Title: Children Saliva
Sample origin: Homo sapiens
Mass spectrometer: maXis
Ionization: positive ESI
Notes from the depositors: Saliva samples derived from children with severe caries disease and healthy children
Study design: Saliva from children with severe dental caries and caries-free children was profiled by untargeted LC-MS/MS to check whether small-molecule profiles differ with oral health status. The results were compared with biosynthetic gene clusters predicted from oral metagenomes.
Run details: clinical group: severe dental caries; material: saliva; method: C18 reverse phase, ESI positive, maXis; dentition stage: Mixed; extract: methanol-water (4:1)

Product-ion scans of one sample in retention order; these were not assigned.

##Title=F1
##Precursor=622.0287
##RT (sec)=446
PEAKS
- mz:110.1068 int:5
- mz:181.1546 int:5
- mz:184.9695 int:6
- mz:243.9436 int:5
- mz:261.1842 int:6
- mz:274.9284 int:8
- mz:287.9545 int:8
- mz:337.2703 int:5
- mz:372.9558 int:5
- mz:374.9463 int:6
- mz:391.9771 int:8
- mz:412.2889 int:5
- mz:467.3665 int:6
- mz:516.3554 int:5
- mz:524.4529 int:5
- mz:539.9942 int:13
- mz:543.3965 int:5
- mz:622.0283 int:100

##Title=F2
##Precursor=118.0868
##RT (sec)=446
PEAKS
- mz:117.9584 int:12
- mz:118.0863 int:100
- mz:118.1804 int:5
- mz:118.3022 int:5

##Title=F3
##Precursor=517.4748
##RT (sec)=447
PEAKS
- mz:101.0689 int:2
- mz:111.0767 int:1
- mz:123.1157 int:4
- mz:139.1493 int:1
- mz:167.0846 int:1
- mz:250.1875 int:1
- mz:330.2486 int:1
- mz:376.2998 int:1
- mz:427.2617 int:1
- mz:444.3860 int:17
- mz:445.3831 int:5
- mz:446.4002 int:5
- mz:447.4006 int:2
- mz:455.2176 int:1
- mz:515.2632 int:1
- mz:515.3895 int:2
- mz:515.4553 int:1
- mz:517.4727 int:100

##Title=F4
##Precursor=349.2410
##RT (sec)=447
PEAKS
- mz:85.1065 int:15
- mz:97.0622 int:36
- mz:99.0288 int:20
- mz:102.9833 int:64
- mz:120.9969 int:100
- mz:121.9955 int:24
- mz:122.9902 int:20
- mz:139.0086 int:28
- mz:164.0154 int:28
- mz:172.0041 int:16
- mz:180.0051 int:19
- mz:221.1828 int:26
- mz:277.2184 int:20
- mz:307.1899 int:89
- mz:308.1971 int:24
- mz:308.7879 int:20
- mz:333.2788 int:18
- mz:347.2885 int:23

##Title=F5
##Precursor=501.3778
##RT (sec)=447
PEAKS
- mz:163.0727 int:100
- mz:177.0871 int:25
- mz:177.1263 int:27
- mz:177.1422 int:32
- mz:213.1032 int:30
- mz:230.1037 int:24
- mz:265.1567 int:26
- mz:283.1508 int:36
- mz:284.1629 int:29
- mz:319.2299 int:30
- mz:363.2791 int:27
- mz:393.2952 int:41
- mz:430.3702 int:26
- mz:439.2347 int:31
- mz:469.3532 int:71
- mz:469.4095 int:26
- mz:483.3624 int:26
- mz:499.3484 int:29

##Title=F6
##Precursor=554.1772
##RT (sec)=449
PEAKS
- mz:207.0337 int:18
- mz:223.0634 int:54
- mz:224.0647 int:4
- mz:225.0444 int:19
- mz:241.0715 int:4
- mz:266.9976 int:17
- mz:281.0498 int:12
- mz:282.0536 int:7
- mz:285.0110 int:13
- mz:287.0050 int:5
- mz:297.0826 int:16
- mz:299.0621 int:17
- mz:355.0696 int:42
- mz:356.0689 int:14
- mz:357.0670 int:13
- mz:371.1028 int:100
- mz:372.1027 int:22
- mz:373.0976 int:13

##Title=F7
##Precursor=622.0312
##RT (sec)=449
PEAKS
- mz:139.0906 int:6
- mz:141.0889 int:4
- mz:151.0999 int:7
- mz:167.0167 int:5
- mz:220.0937 int:4
- mz:264.2738 int:5
- mz:267.9350 int:7
- mz:270.9157 int:4
- mz:272.9386 int:4
- mz:309.9492 int:7
- mz:323.1736 int:5
- mz:329.9512 int:6
- mz:477.9999 int:6
- mz:525.4946 int:5
- mz:540.0283 int:12
- mz:548.0238 int:4
- mz:558.0165 int:5
- mz:622.0279 int:100

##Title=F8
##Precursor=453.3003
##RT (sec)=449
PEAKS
- mz:95.0937 int:24
- mz:109.0952 int:21
- mz:155.0160 int:13
- mz:159.0187 int:21
- mz:177.1126 int:35
- mz:187.0120 int:14
- mz:195.1207 int:12
- mz:203.1336 int:16
- mz:213.0896 int:43
- mz:239.9866 int:14
- mz:256.0002 int:13
- mz:313.1649 int:18
- mz:337.2281 int:12
- mz:369.2097 int:14
- mz:387.9381 int:15
- mz:451.2744 int:12
- mz:451.3680 int:12
- mz:453.3040 int:100

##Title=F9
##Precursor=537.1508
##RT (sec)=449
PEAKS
- mz:209.0319 int:16
- mz:223.0630 int:50
- mz:224.0421 int:12
- mz:224.0625 int:14
- mz:225.0517 int:25
- mz:265.0204 int:18
- mz:266.9977 int:57
- mz:268.0041 int:16
- mz:268.9870 int:19
- mz:270.9790 int:10
- mz:281.0513 int:17
- mz:285.0104 int:53
- mz:299.0603 int:31
- mz:355.0687 int:58
- mz:356.0698 int:34
- mz:371.1003 int:100
- mz:372.0993 int:31
- mz:373.0959 int:33

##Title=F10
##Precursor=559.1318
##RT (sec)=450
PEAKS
- mz:197.1535 int:5
- mz:198.1632 int:2
- mz:207.0288 int:4
- mz:225.0575 int:3
- mz:283.0472 int:3
- mz:299.0675 int:2
- mz:301.0511 int:2
- mz:355.0722 int:2
- mz:356.0700 int:4
- mz:371.0992 int:2
- mz:372.1037 int:2
- mz:373.1024 int:8
- mz:374.1080 int:5
- mz:375.0992 int:3
- mz:447.1277 int:3
- mz:489.4046 int:2
- mz:557.3422 int:3
- mz:559.1315 int:100

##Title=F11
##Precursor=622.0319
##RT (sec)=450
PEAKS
- mz:101.0977 int:6
- mz:173.0744 int:7
- mz:176.0685 int:5
- mz:177.0939 int:6
- mz:184.0709 int:6
- mz:227.9030 int:5
- mz:345.1663 int:5
- mz:345.2076 int:5
- mz:393.9783 int:9
- mz:396.2539 int:6
- mz:414.0121 int:5
- mz:435.3087 int:6
- mz:450.2846 int:9
- mz:459.3338 int:5
- mz:476.0032 int:5
- mz:525.0417 int:6
- mz:540.0088 int:11
- mz:622.0273 int:100

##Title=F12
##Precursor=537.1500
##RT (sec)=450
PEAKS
- mz:165.1181 int:25
- mz:223.0632 int:100
- mz:283.2747 int:26
- mz:285.0117 int:28
- mz:295.1951 int:22
- mz:299.0620 int:41
- mz:301.0629 int:20
- mz:319.8001 int:21
- mz:355.0710 int:91
- mz:355.2836 int:18
- mz:356.0646 int:20
- mz:371.0960 int:61
- mz:372.0970 int:36
- mz:373.0891 int:37
- mz:395.2727 int:20
- mz:419.2264 int:20
- mz:534.5017 int:38
- mz:535.3592 int:55

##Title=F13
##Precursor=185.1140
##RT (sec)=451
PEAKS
- mz:99.9698 int:19
- mz:114.9696 int:14
- mz:117.9791 int:14
- mz:128.9585 int:18
- mz:143.9573 int:15
- mz:145.0018 int:15
- mz:145.1021 int:4
- mz:161.9677 int:15
- mz:185.1120 int:100

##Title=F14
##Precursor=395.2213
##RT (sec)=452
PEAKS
- mz:102.9836 int:31
- mz:120.9943 int:44
- mz:170.9946 int:35
- mz:173.0083 int:38
- mz:191.0737 int:36
- mz:209.0827 int:36
- mz:309.1453 int:35
- mz:311.1695 int:60
- mz:313.1721 int:39
- mz:329.1747 int:96
- mz:331.1742 int:100
- mz:347.1877 int:84
- mz:348.1875 int:35
- mz:349.1922 int:49
- mz:353.2833 int:29
- mz:354.1930 int:35
- mz:372.2023 int:97
- mz:374.2017 int:35

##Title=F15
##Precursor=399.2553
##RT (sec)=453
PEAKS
- mz:125.0280 int:5
- mz:132.9982 int:5
- mz:172.9883 int:6
- mz:175.0062 int:5
- mz:189.0251 int:6
- mz:201.0007 int:6
- mz:205.0213 int:5
- mz:315.1598 int:13
- mz:315.2671 int:6
- mz:334.1769 int:14
- mz:351.1811 int:12
- mz:357.2793 int:5
- mz:369.1917 int:6
- mz:374.1991 int:22
- mz:376.2005 int:8
- mz:397.2203 int:6
- mz:397.2800 int:20
- mz:399.2517 int:100

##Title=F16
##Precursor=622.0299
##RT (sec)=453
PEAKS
- mz:245.9280 int:2
- mz:269.9355 int:5
- mz:287.1725 int:3
- mz:336.2652 int:3
- mz:351.9557 int:3
- mz:371.9695 int:3
- mz:381.2492 int:4
- mz:393.9708 int:3
- mz:418.1568 int:2
- mz:455.9841 int:3
- mz:476.0009 int:6
- mz:540.0034 int:6
- mz:578.4669 int:3
- mz:583.3143 int:3
- mz:604.3395 int:11
- mz:619.4366 int:3
- mz:620.4093 int:3
- mz:622.0298 int:100

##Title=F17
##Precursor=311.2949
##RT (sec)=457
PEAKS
- mz:96.9481 int:11
- mz:97.1008 int:60
- mz:125.0960 int:77
- mz:126.0958 int:12
- mz:141.0875 int:22
- mz:141.1596 int:11
- mz:143.1056 int:100
- mz:144.1030 int:15
- mz:145.1097 int:11
- mz:160.0791 int:13
- mz:241.0934 int:10
- mz:259.1403 int:13
- mz:268.2952 int:16
- mz:269.2816 int:10
- mz:270.2772 int:14
- mz:292.2852 int:10
- mz:293.2101 int:16
- mz:311.2905 int:55

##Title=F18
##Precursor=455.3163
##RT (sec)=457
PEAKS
- mz:111.1173 int:12
- mz:198.0220 int:11
- mz:209.1615 int:8
- mz:213.0915 int:11
- mz:215.1042 int:13
- mz:256.1429 int:7
- mz:271.0965 int:8
- mz:295.2112 int:7
- mz:304.2416 int:10
- mz:312.1689 int:12
- mz:406.3038 int:7
- mz:411.1727 int:10
- mz:433.9916 int:7
- mz:444.3112 int:15
- mz:453.2961 int:21
- mz:453.3253 int:12
- mz:453.3593 int:11
- mz:455.3206 int:100

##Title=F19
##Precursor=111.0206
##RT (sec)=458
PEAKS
- mz:110.0108 int:39
- mz:110.0691 int:100
- mz:111.0233 int:48
- mz:111.0618 int:23
- mz:111.0888 int:32

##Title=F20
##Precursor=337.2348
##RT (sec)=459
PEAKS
- mz:123.1147 int:4
- mz:157.0037 int:3
- mz:163.9601 int:4
- mz:169.0839 int:4
- mz:189.0411 int:3
- mz:198.9815 int:3
- mz:208.0877 int:4
- mz:226.9895 int:3
- mz:235.2388 int:4
- mz:265.0991 int:3
- mz:272.8798 int:4
- mz:275.2756 int:3
- mz:319.3065 int:3
- mz:320.3059 int:3
- mz:321.3073 int:3
- mz:335.1865 int:3
- mz:335.2136 int:4
- mz:337.2336 int:100

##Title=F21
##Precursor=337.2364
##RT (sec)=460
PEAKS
- mz:85.1009 int:100
- mz:113.9625 int:69
- mz:137.1342 int:50
- mz:139.0835 int:65
- mz:140.9857 int:59
- mz:195.2023 int:57
- mz:221.1850 int:58
- mz:235.2369 int:69
- mz:267.9399 int:92
- mz:279.2358 int:64
- mz:291.3145 int:64
- mz:293.1288 int:53
- mz:298.3083 int:61
- mz:308.1015 int:81
- mz:312.0107 int:58
- mz:313.9275 int:54
- mz:318.3173 int:75
- mz:321.3130 int:50

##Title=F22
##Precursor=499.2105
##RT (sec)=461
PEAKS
- mz:187.0206 int:12
- mz:227.0423 int:10
- mz:260.0164 int:4
- mz:288.0131 int:7
- mz:304.0112 int:100
- mz:305.0136 int:19
- mz:306.0257 int:10
- mz:314.0098 int:4
- mz:331.0188 int:12
- mz:472.1943 int:16
- mz:473.1992 int:4
- mz:497.2820 int:21

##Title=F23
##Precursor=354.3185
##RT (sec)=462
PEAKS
- mz:101.0417 int:12
- mz:128.9617 int:7
- mz:131.0862 int:15
- mz:152.1516 int:8
- mz:177.0942 int:8
- mz:233.1832 int:8
- mz:237.1959 int:8
- mz:242.9011 int:8
- mz:249.1790 int:8
- mz:279.2665 int:7
- mz:295.2838 int:7
- mz:313.2907 int:30
- mz:314.2891 int:7
- mz:331.3034 int:99
- mz:332.3105 int:20
- mz:336.3040 int:8
- mz:349.3125 int:7
- mz:354.3161 int:100

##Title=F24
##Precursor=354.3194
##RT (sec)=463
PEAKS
- mz:99.0624 int:10
- mz:113.0811 int:9
- mz:117.0714 int:9
- mz:126.9654 int:7
- mz:129.0715 int:13
- mz:136.1213 int:7
- mz:147.0826 int:17
- mz:161.1006 int:13
- mz:191.1134 int:7
- mz:195.1398 int:7
- mz:249.1823 int:18
- mz:251.2702 int:8
- mz:267.2497 int:8
- mz:292.1227 int:7
- mz:313.2952 int:13
- mz:331.3015 int:43
- mz:333.3091 int:7
- mz:354.3195 int:100

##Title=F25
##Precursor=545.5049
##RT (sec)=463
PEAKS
- mz:87.0942 int:3
- mz:104.9990 int:3
- mz:110.0617 int:3
- mz:123.1152 int:6
- mz:140.0737 int:3
- mz:141.1236 int:3
- mz:271.1718 int:3
- mz:313.2806 int:3
- mz:318.0116 int:2
- mz:385.2755 int:4
- mz:453.3804 int:3
- mz:454.3492 int:2
- mz:472.4138 int:12
- mz:473.4154 int:8
- mz:529.3884 int:5
- mz:543.3694 int:4
- mz:543.4887 int:14
- mz:545.5032 int:100

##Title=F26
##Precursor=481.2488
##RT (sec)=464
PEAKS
- mz:158.9796 int:12
- mz:173.1543 int:28
- mz:197.1146 int:23
- mz:203.0273 int:18
- mz:232.0964 int:15
- mz:298.0800 int:12
- mz:315.0851 int:15
- mz:339.2361 int:12
- mz:363.2445 int:18
- mz:398.2373 int:13
- mz:425.1818 int:13
- mz:439.3025 int:24
- mz:440.2766 int:28
- mz:461.3222 int:16
- mz:463.3557 int:19
- mz:479.3360 int:33
- mz:479.5120 int:15
- mz:481.2505 int:100

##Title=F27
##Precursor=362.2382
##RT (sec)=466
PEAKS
- mz:185.0562 int:65
- mz:186.0586 int:6
- mz:203.0722 int:9
- mz:243.0987 int:19
- mz:244.0979 int:7
- mz:268.2709 int:6
- mz:273.1455 int:100
- mz:274.1484 int:22
- mz:342.3106 int:17
- mz:362.2372 int:6

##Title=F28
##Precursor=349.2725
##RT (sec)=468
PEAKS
- mz:97.0924 int:21
- mz:149.1354 int:20
- mz:159.1158 int:37
- mz:164.0813 int:28
- mz:183.1074 int:31
- mz:201.1633 int:21
- mz:223.1660 int:22
- mz:240.2326 int:29
- mz:267.9572 int:25
- mz:268.0058 int:23
- mz:275.1790 int:34
- mz:290.0476 int:25
- mz:293.2770 int:23
- mz:307.0996 int:23
- mz:310.3081 int:60
- mz:347.2170 int:33
- mz:347.2883 int:61
- mz:349.2702 int:100

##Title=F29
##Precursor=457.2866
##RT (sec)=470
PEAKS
- mz:109.0892 int:13
- mz:113.0606 int:13
- mz:113.0956 int:13
- mz:115.0727 int:13
- mz:183.1148 int:14
- mz:215.0685 int:15
- mz:288.1412 int:16
- mz:289.0993 int:42
- mz:290.1027 int:26
- mz:302.1620 int:13
- mz:329.1721 int:21
- mz:345.1599 int:50
- mz:401.2199 int:91
- mz:402.2253 int:29
- mz:455.2427 int:17
- mz:455.2802 int:100
- mz:455.3283 int:35
- mz:457.2891 int:92

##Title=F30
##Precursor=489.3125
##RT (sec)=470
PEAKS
- mz:85.1029 int:10
- mz:95.0928 int:9
- mz:137.0617 int:10
- mz:179.0589 int:10
- mz:189.0759 int:9
- mz:217.1621 int:8
- mz:227.0868 int:9
- mz:227.1242 int:9
- mz:265.1265 int:9
- mz:360.1592 int:11
- mz:377.1922 int:17
- mz:433.2499 int:77
- mz:434.2431 int:15
- mz:435.2476 int:8
- mz:443.2764 int:8
- mz:445.0598 int:11
- mz:447.2958 int:9
- mz:489.3172 int:100
